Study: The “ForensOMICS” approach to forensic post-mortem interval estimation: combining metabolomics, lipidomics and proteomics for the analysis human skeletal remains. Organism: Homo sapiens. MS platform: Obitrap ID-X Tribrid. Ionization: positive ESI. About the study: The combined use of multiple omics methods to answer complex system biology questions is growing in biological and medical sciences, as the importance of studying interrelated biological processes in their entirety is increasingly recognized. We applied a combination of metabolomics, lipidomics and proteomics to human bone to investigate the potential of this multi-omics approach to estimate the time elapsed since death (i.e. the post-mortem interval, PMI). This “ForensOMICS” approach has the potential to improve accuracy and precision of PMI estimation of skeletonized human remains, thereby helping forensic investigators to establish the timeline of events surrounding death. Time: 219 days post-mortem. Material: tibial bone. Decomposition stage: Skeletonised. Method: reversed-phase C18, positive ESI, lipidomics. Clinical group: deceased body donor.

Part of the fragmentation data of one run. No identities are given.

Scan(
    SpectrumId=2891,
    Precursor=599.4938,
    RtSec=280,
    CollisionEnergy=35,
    msms=[
    (85.961,53),
    (89.060,100),
    (116.953,51),
    (133.086,61),
    (177.113,82),
    (476.671,64),
    (509.910,60)
]
)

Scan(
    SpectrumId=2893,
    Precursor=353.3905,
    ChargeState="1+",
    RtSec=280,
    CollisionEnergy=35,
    msms=[
    (93.123,2),
    (95.063,2),
    (104.923,2),
    (104.934,2),
    (160.995,2),
    (297.882,2),
    (306.841,2),
    (353.390,100)
]
)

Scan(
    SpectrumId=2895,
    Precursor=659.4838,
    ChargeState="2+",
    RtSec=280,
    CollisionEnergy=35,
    msms=[
    (125.000,2),
    (132.309,2),
    (133.086,5),
    (133.101,2),
    (173.462,26),
    (174.426,3),
    (184.074,100),
    (244.254,3),
    (247.130,3),
    (287.711,3),
    (342.469,3),
    (343.278,3),
    (367.512,3),
    (381.297,4),
    (406.561,3),
    (472.712,3),
    (514.977,4),
    (535.601,3),
    (643.486,5),
    (661.531,12),
    (772.807,3)
]
)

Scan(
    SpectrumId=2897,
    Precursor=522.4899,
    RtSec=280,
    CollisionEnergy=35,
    msms=[
    (71.085,8),
    (75.921,6),
    (79.110,8),
    (89.060,9),
    (99.046,7),
    (128.144,11),
    (142.160,11),
    (219.781,7),
    (299.890,7),
    (311.296,9),
    (377.186,7),
    (392.879,7),
    (393.167,8),
    (408.157,7),
    (410.147,7),
    (434.437,13),
    (522.490,100)
]
)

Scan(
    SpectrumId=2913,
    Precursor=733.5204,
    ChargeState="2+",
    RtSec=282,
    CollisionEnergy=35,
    msms=[
    (133.086,71),
    (157.555,20),
    (173.456,100),
    (173.466,52),
    (177.112,36),
    (180.551,15),
    (216.298,16),
    (248.417,18),
    (287.785,16),
    (291.851,18),
    (297.651,17),
    (323.224,19),
    (372.716,17),
    (378.170,16),
    (427.533,19),
    (614.960,23),
    (701.841,24)
]
)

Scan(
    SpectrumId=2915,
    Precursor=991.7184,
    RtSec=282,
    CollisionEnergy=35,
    msms=[
    (99.125,6),
    (133.037,11),
    (210.998,12),
    (235.873,13),
    (246.150,14),
    (266.279,15),
    (316.965,15),
    (415.125,18),
    (540.315,33),
    (558.326,100),
    (917.172,16),
    (973.704,22),
    (991.714,53)
]
)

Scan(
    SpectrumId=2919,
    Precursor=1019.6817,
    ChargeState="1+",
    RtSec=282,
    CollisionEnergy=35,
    msms=[
    (119.033,13),
    (120.081,28),
    (121.084,16),
    (192.987,15),
    (390.956,21),
    (393.267,17),
    (565.289,33),
    (582.294,36),
    (583.296,100),
    (584.300,90)
]
)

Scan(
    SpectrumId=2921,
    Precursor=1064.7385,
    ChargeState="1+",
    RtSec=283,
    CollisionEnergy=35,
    msms=[
    (119.843,4),
    (120.081,16),
    (123.849,3),
    (125.169,3),
    (147.934,4),
    (174.128,4),
    (189.103,5),
    (207.113,13),
    (285.808,4),
    (300.136,8),
    (301.299,5),
    (312.069,4),
    (313.296,4),
    (318.145,14),
    (334.378,4),
    (336.174,6),
    (379.703,4),
    (389.221,9),
    (395.326,5),
    (417.216,12),
    (564.281,19),
    (582.293,100)
]
)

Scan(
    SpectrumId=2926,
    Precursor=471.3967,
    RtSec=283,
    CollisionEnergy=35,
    msms=[
    (71.085,3),
    (73.028,4),
    (79.083,4),
    (89.060,10),
    (133.086,7),
    (165.091,8),
    (187.087,10),
    (205.098,4),
    (212.201,3),
    (227.758,3),
    (250.054,3),
    (303.956,3),
    (307.775,4),
    (312.919,3),
    (321.091,3),
    (357.808,3),
    (391.896,4),
    (453.387,12),
    (455.018,4),
    (471.396,100)
]
)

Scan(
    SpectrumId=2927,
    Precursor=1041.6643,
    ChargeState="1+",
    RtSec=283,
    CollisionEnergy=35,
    msms=[
    (145.002,1),
    (194.814,1),
    (202.761,1),
    (218.264,1),
    (224.775,1),
    (352.163,3),
    (455.191,2),
    (492.262,1),
    (547.409,2),
    (621.695,2),
    (648.471,8),
    (694.476,3),
    (733.525,3),
    (749.077,1),
    (749.520,2),
    (751.490,2),
    (795.523,4),
    (848.585,3),
    (876.585,2),
    (894.591,12),
    (997.635,2),
    (1041.659,100)
]
)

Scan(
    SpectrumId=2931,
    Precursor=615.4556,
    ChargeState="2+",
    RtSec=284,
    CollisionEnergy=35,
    msms=[
    (113.502,4),
    (114.683,3),
    (119.806,4),
    (126.277,4),
    (126.836,4),
    (130.987,4),
    (133.086,10),
    (134.406,4),
    (134.821,4),
    (143.956,5),
    (154.114,4),
    (173.459,100),
    (185.420,4),
    (193.052,6),
    (196.031,5),
    (213.178,5),
    (283.533,5),
    (333.116,5),
    (557.505,7),
    (617.470,17),
    (746.276,7)
]
)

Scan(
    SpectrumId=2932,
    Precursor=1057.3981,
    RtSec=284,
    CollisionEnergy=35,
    msms=[
    (109.881,49),
    (119.061,50),
    (374.079,75),
    (577.921,94),
    (978.727,100)
]
)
